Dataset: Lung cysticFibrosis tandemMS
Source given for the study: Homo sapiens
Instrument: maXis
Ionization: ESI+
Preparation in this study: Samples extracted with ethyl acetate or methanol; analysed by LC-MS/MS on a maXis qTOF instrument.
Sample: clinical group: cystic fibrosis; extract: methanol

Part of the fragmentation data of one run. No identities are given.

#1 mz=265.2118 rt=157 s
107.0860 ; intensité 179
129.0631 ; intensité 179
133.8992 ; intensité 183
147.1136 ; intensité 183
179.0493 ; intensité 224
198.1561 ; intensité 188
199.1590 ; intensité 179
206.1714 ; intensité 212
207.1323 ; intensité 179
207.1667 ; intensité 192
212.1589 ; intensité 236
213.1656 ; intensité 363
216.9350 ; intensité 204
235.1727 ; intensité 742
236.0482 ; intensité 200
240.8839 ; intensité 183
244.1766 ; intensité 999
256.1974 ; intensité 228

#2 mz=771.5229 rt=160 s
204.0825 ; intensité 491
380.2426 ; intensité 387
396.8259 ; intensité 508
402.2620 ; intensité 411
479.3048 ; intensité 371
527.3239 ; intensité 371
551.4052 ; intensité 484
560.0189 ; intensité 387
569.9542 ; intensité 443
573.4000 ; intensité 758
595.3882 ; intensité 999
596.3832 ; intensité 524
607.1770 ; intensité 419
613.4135 ; intensité 475
614.4016 ; intensité 403
624.2227 ; intensité 427
659.0934 ; intensité 411
696.9744 ; intensité 379

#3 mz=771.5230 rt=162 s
186.1595 ; intensité 327
340.2097 ; intensité 221
392.2928 ; intensité 256
438.2841 ; intensité 380
441.2623 ; intensité 225
480.2973 ; intensité 362
497.3108 ; intensité 239
539.3741 ; intensité 279
551.4045 ; intensité 371
555.4092 ; intensité 336
573.4089 ; intensité 393
574.4177 ; intensité 283
579.3967 ; intensité 239
595.3860 ; intensité 999
596.3882 ; intensité 977
613.3996 ; intensité 658
614.4079 ; intensité 393
713.4397 ; intensité 256

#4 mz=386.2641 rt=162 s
115.0778 ; intensité 297
117.0710 ; intensité 392
127.0748 ; intensité 373
151.1071 ; intensité 291
158.1177 ; intensité 999
159.1197 ; intensité 398
186.1423 ; intensité 367
263.0730 ; intensité 335
273.0760 ; intensité 304
283.0514 ; intensité 335
327.9376 ; intensité 304
331.3148 ; intensité 367
344.9340 ; intensité 354
345.2371 ; intensité 379
371.2415 ; intensité 367
383.7613 ; intensité 455
384.2018 ; intensité 816
384.2720 ; intensité 348

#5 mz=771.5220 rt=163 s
278.2224 ; intensité 215
291.1282 ; intensité 243
298.0325 ; intensité 204
320.2268 ; intensité 219
456.3011 ; intensité 262
479.3092 ; intensité 306
493.3634 ; intensité 247
497.3110 ; intensité 396
510.3300 ; intensité 306
537.3538 ; intensité 204
551.4011 ; intensité 325
573.4211 ; intensité 360
595.3912 ; intensité 999
596.3882 ; intensité 227
598.3550 ; intensité 368
613.4017 ; intensité 560
673.7869 ; intensité 219
767.4501 ; intensité 212

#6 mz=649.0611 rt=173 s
211.0965 ; intensité 91
241.0721 ; intensité 100
264.2686 ; intensité 117
338.9512 ; intensité 118
353.9874 ; intensité 777
354.9877 ; intensité 416
355.0467 ; intensité 91
355.8869 ; intensité 97
355.9844 ; intensité 999
356.9856 ; intensité 427
357.9836 ; intensité 411
419.0815 ; intensité 95
462.1110 ; intensité 102
563.7492 ; intensité 90
584.9562 ; intensité 91
607.0056 ; intensité 91
607.1428 ; intensité 100
616.9540 ; intensité 102

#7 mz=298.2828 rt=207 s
109.0996 ; intensité 51
133.0831 ; intensité 56
202.1630 ; intensité 55
228.9436 ; intensité 53
233.2260 ; intensité 53
239.2345 ; intensité 55
250.2533 ; intensité 92
255.1093 ; intensité 62
262.2554 ; intensité 88
262.9278 ; intensité 52
267.2492 ; intensité 52
275.0426 ; intensité 117
275.9705 ; intensité 58
279.0294 ; intensité 53
280.2635 ; intensité 999
280.3171 ; intensité 56
281.2663 ; intensité 143
282.2699 ; intensité 106

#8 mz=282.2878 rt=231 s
129.1104 ; intensité 686
131.0687 ; intensité 627
139.1477 ; intensité 639
149.1328 ; intensité 999
152.9642 ; intensité 593
204.8848 ; intensité 604
218.9202 ; intensité 813
226.2244 ; intensité 616
239.9181 ; intensité 674
247.2358 ; intensité 616
248.2384 ; intensité 674
253.9539 ; intensité 837
261.0668 ; intensité 697
263.8968 ; intensité 662
265.2641 ; intensité 674
265.9076 ; intensité 674
266.2841 ; intensité 778
280.2704 ; intensité 639

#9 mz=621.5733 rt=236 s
95.8786 ; intensité 45
139.1336 ; intensité 45
182.2202 ; intensité 36
219.9043 ; intensité 43
256.2766 ; intensité 37
317.8353 ; intensité 36
321.2779 ; intensité 34
322.2705 ; intensité 999
323.2740 ; intensité 205
324.2775 ; intensité 114
324.8394 ; intensité 38
375.1349 ; intensité 46
443.4844 ; intensité 53
474.0072 ; intensité 37
501.1224 ; intensité 37
530.7641 ; intensité 40
552.6652 ; intensité 35
560.8145 ; intensité 51

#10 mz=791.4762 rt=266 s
184.0737 ; intensité 124
246.0461 ; intensité 89
341.8157 ; intensité 96
347.1996 ; intensité 153
405.2806 ; intensité 136
407.2182 ; intensité 999
415.1283 ; intensité 96
425.2245 ; intensité 143
494.9870 ; intensité 107
580.8544 ; intensité 96
601.6993 ; intensité 117
637.3895 ; intensité 83
647.0596 ; intensité 96
650.3279 ; intensité 83
670.0334 ; intensité 94
681.0785 ; intensité 89
701.1884 ; intensité 98
743.6199 ; intensité 87

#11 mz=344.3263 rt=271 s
136.0440 ; intensité 85
176.0694 ; intensité 88
176.1908 ; intensité 99
198.0345 ; intensité 87
199.0240 ; intensité 106
226.7873 ; intensité 101
241.7366 ; intensité 85
250.8312 ; intensité 95
267.8805 ; intensité 90
270.2801 ; intensité 85
281.9282 ; intensité 93
282.2763 ; intensité 318
283.2810 ; intensité 167
300.2890 ; intensité 999
301.2880 ; intensité 201
309.3065 ; intensité 103
318.3890 ; intensité 115
326.3037 ; intensité 99

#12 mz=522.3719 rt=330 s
104.1054 ; intensité 469
105.1084 ; intensité 221
124.9953 ; intensité 216
184.0731 ; intensité 999
285.9611 ; intensité 249
323.2781 ; intensité 235
339.3115 ; intensité 206
399.7481 ; intensité 272
422.9309 ; intensité 206
438.2797 ; intensité 239
448.7709 ; intensité 202
462.5215 ; intensité 253
474.3714 ; intensité 239
475.6982 ; intensité 221
480.9675 ; intensité 206
499.8053 ; intensité 206
508.2155 ; intensité 263
520.3497 ; intensité 239

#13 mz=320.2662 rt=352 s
115.8817 ; intensité 742
115.9610 ; intensité 571
180.9684 ; intensité 785
214.1980 ; intensité 699
217.9412 ; intensité 628
233.0834 ; intensité 528
237.8795 ; intensité 642
240.0539 ; intensité 814
253.9287 ; intensité 642
258.9913 ; intensité 628
260.1677 ; intensité 656
263.9034 ; intensité 656
265.9143 ; intensité 656
282.8913 ; intensité 999
303.2104 ; intensité 685

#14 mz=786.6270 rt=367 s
146.9783 ; intensité 73
168.9362 ; intensité 86
184.0732 ; intensité 999
194.1148 ; intensité 85
593.8577 ; intensité 68
599.4852 ; intensité 80
620.9215 ; intensité 71
673.8749 ; intensité 70
675.9630 ; intensité 75
679.3605 ; intensité 93
694.1934 ; intensité 91
710.7769 ; intensité 100
724.6986 ; intensité 83
731.8016 ; intensité 86
743.4077 ; intensité 83
756.6695 ; intensité 70
782.5620 ; intensité 78
783.5701 ; intensité 101

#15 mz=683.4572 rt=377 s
256.9584 ; intensité 918
319.2304 ; intensité 795
337.2802 ; intensité 856
356.9643 ; intensité 897
360.7708 ; intensité 918
396.9997 ; intensité 836
405.2437 ; intensité 774
420.2261 ; intensité 897
428.8713 ; intensité 815
437.1136 ; intensité 999
444.8677 ; intensité 918
477.0741 ; intensité 876
562.9314 ; intensité 836
575.6910 ; intensité 876
598.3305 ; intensité 897
601.3125 ; intensité 999
602.4155 ; intensité 774
612.3000 ; intensité 795

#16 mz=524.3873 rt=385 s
149.0965 ; intensité 174
164.9827 ; intensité 174
166.0629 ; intensité 174
184.0733 ; intensité 999
185.0810 ; intensité 192
341.2968 ; intensité 133
365.2179 ; intensité 189
377.9768 ; intensité 205
391.7779 ; intensité 149
413.7878 ; intensité 196
447.2849 ; intensité 149
455.2556 ; intensité 174
469.1863 ; intensité 124
498.4990 ; intensité 149
506.3564 ; intensité 208
506.4869 ; intensité 130
507.3597 ; intensité 279
520.6384 ; intensité 143

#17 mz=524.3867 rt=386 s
104.1061 ; intensité 304
184.0723 ; intensité 999
185.0754 ; intensité 130
250.2456 ; intensité 87
268.2553 ; intensité 100
275.8319 ; intensité 94
341.2971 ; intensité 158
369.8940 ; intensité 98
387.0192 ; intensité 108
401.2733 ; intensité 105
447.6762 ; intensité 100
476.0458 ; intensité 98
485.6653 ; intensité 84
488.4886 ; intensité 96
490.7161 ; intensité 103
502.0677 ; intensité 89
506.3570 ; intensité 149
506.4948 ; intensité 94

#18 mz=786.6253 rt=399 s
94.9751 ; intensité 73
120.9846 ; intensité 87
179.7981 ; intensité 76
184.0722 ; intensité 999
185.0761 ; intensité 74
419.1959 ; intensité 70
456.0200 ; intensité 68
476.8623 ; intensité 105
522.3593 ; intensité 91
546.3607 ; intensité 71
577.5324 ; intensité 93
701.8050 ; intensité 71
722.1682 ; intensité 68
723.7516 ; intensité 76
738.7831 ; intensité 74
782.5582 ; intensité 88
783.5521 ; intensité 74
784.5709 ; intensité 76

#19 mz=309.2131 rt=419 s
126.0745 ; intensité 969
135.0388 ; intensité 784
151.1074 ; intensité 769
157.8901 ; intensité 769
160.9763 ; intensité 769
161.0910 ; intensité 615
173.0938 ; intensité 646
183.0674 ; intensité 615
210.0170 ; intensité 830
221.1514 ; intensité 676
233.1138 ; intensité 769
237.1131 ; intensité 569
246.0555 ; intensité 553
272.9319 ; intensité 661
291.0335 ; intensité 891
294.2872 ; intensité 999
295.3017 ; intensité 922
307.1577 ; intensité 722

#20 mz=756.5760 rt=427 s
137.1298 ; intensité 57
144.0314 ; intensité 57
146.9821 ; intensité 72
184.0724 ; intensité 999
185.0809 ; intensité 65
400.1698 ; intensité 60
451.2103 ; intensité 63
465.5644 ; intensité 56
474.2934 ; intensité 56
483.8777 ; intensité 59
494.5972 ; intensité 77
533.7248 ; intensité 75
533.8213 ; intensité 68
615.2433 ; intensité 77
674.2107 ; intensité 73
685.3005 ; intensité 69
713.0701 ; intensité 60
754.5323 ; intensité 57

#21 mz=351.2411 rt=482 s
126.9830 ; intensité 99
137.9815 ; intensité 112
172.8609 ; intensité 102
175.0493 ; intensité 102
181.1182 ; intensité 117
191.0971 ; intensité 106
208.0437 ; intensité 95
212.0602 ; intensité 106
277.1285 ; intensité 156
304.2712 ; intensité 117
308.1006 ; intensité 95
329.1713 ; intensité 95
330.2586 ; intensité 104
333.7859 ; intensité 108
343.1889 ; intensité 104
349.1807 ; intensité 999
349.2589 ; intensité 123
349.3417 ; intensité 104

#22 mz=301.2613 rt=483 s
145.9358 ; intensité 403
164.0716 ; intensité 421
173.1016 ; intensité 464
195.0696 ; intensité 403
212.8693 ; intensité 377
219.0556 ; intensité 430
221.9449 ; intensité 386
223.2034 ; intensité 430
230.1222 ; intensité 403
243.1182 ; intensité 412
263.7223 ; intensité 412
265.2625 ; intensité 394
278.1163 ; intensité 412
280.8617 ; intensité 473
282.2490 ; intensité 456
282.2757 ; intensité 999
283.1723 ; intensité 377
298.8506 ; intensité 412

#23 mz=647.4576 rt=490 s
161.1288 ; intensité 47
199.0661 ; intensité 41
200.0244 ; intensité 41
232.0335 ; intensité 58
298.2682 ; intensité 42
321.8882 ; intensité 46
327.2538 ; intensité 44
343.1939 ; intensité 999
344.1960 ; intensité 181
344.2585 ; intensité 45
345.2002 ; intensité 69
361.2065 ; intensité 176
362.2094 ; intensité 77
412.6752 ; intensité 50
459.2841 ; intensité 44
472.1728 ; intensité 51
630.6166 ; intensité 57
631.6110 ; intensité 43

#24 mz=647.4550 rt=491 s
236.2713 ; intensité 30
239.0808 ; intensité 30
264.2692 ; intensité 84
265.2743 ; intensité 29
276.2649 ; intensité 29
327.2246 ; intensité 55
329.0920 ; intensité 28
333.0014 ; intensité 31
341.2385 ; intensité 30
343.1942 ; intensité 999
344.1981 ; intensité 221
345.1949 ; intensité 44
347.1551 ; intensité 28
349.1729 ; intensité 38
361.2043 ; intensité 292
362.2073 ; intensité 110
381.2561 ; intensité 29
632.5767 ; intensité 32

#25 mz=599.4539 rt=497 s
251.2001 ; intensité 51
298.1461 ; intensité 49
299.1259 ; intensité 59
306.7020 ; intensité 47
319.1473 ; intensité 67
319.1937 ; intensité 565
320.1977 ; intensité 177
321.2034 ; intensité 97
325.2272 ; intensité 51
337.2034 ; intensité 999
338.2033 ; intensité 150
340.2102 ; intensité 55
355.2235 ; intensité 52
462.1924 ; intensité 60
596.2458 ; intensité 54
596.3895 ; intensité 80
596.4107 ; intensité 49
597.3675 ; intensité 49

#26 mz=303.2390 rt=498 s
102.1293 ; intensité 282
110.9724 ; intensité 282
111.1234 ; intensité 326
133.0990 ; intensité 309
147.1205 ; intensité 277
149.1229 ; intensité 277
151.1438 ; intensité 309
180.1875 ; intensité 293
200.1706 ; intensité 288
217.1603 ; intensité 348
221.1540 ; intensité 337
242.9442 ; intensité 309
245.1291 ; intensité 440
257.0638 ; intensité 299
265.1423 ; intensité 331
272.1661 ; intensité 282
301.0589 ; intensité 304
301.1284 ; intensité 999

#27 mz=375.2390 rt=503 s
123.1187 ; intensité 525
177.1693 ; intensité 487
257.2523 ; intensité 574
269.1029 ; intensité 462
286.9612 ; intensité 612
307.9329 ; intensité 512
311.7992 ; intensité 637
372.2890 ; intensité 999
372.4080 ; intensité 512
373.2890 ; intensité 350

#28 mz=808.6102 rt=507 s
146.9799 ; intensité 293
156.9934 ; intensité 89
184.0718 ; intensité 999
185.0772 ; intensité 192
247.2451 ; intensité 95
265.2487 ; intensité 118
296.2929 ; intensité 97
399.1982 ; intensité 108
441.2239 ; intensité 97
467.2560 ; intensité 167
504.3329 ; intensité 89
519.0850 ; intensité 114
603.5297 ; intensité 127
625.5131 ; intensité 213
626.5140 ; intensité 110
756.5634 ; intensité 108
772.5161 ; intensité 95
806.5627 ; intensité 194

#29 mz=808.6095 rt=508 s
146.9820 ; intensité 663
184.0718 ; intensité 999
226.9538 ; intensité 184
265.2554 ; intensité 180
362.9322 ; intensité 177
366.3704 ; intensité 177
389.3040 ; intensité 187
427.8054 ; intensité 180
467.2463 ; intensité 201
468.2597 ; intensité 191
474.1980 ; intensité 215
504.3611 ; intensité 180
604.5320 ; intensité 288
625.5161 ; intensité 274
749.4845 ; intensité 389
766.2988 ; intensité 232
779.9734 ; intensité 191
806.5632 ; intensité 465

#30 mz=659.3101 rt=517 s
158.9615 ; intensité 67
238.1183 ; intensité 59
264.2971 ; intensité 83
286.7450 ; intensité 59
336.7869 ; intensité 59
339.2853 ; intensité 999
340.2899 ; intensité 496
341.2302 ; intensité 51
341.2882 ; intensité 163
345.2106 ; intensité 60
351.2305 ; intensité 94
361.1751 ; intensité 51
363.2235 ; intensité 67
525.2866 ; intensité 49
583.2816 ; intensité 49
588.0819 ; intensité 55
594.8509 ; intensité 52
648.2983 ; intensité 47
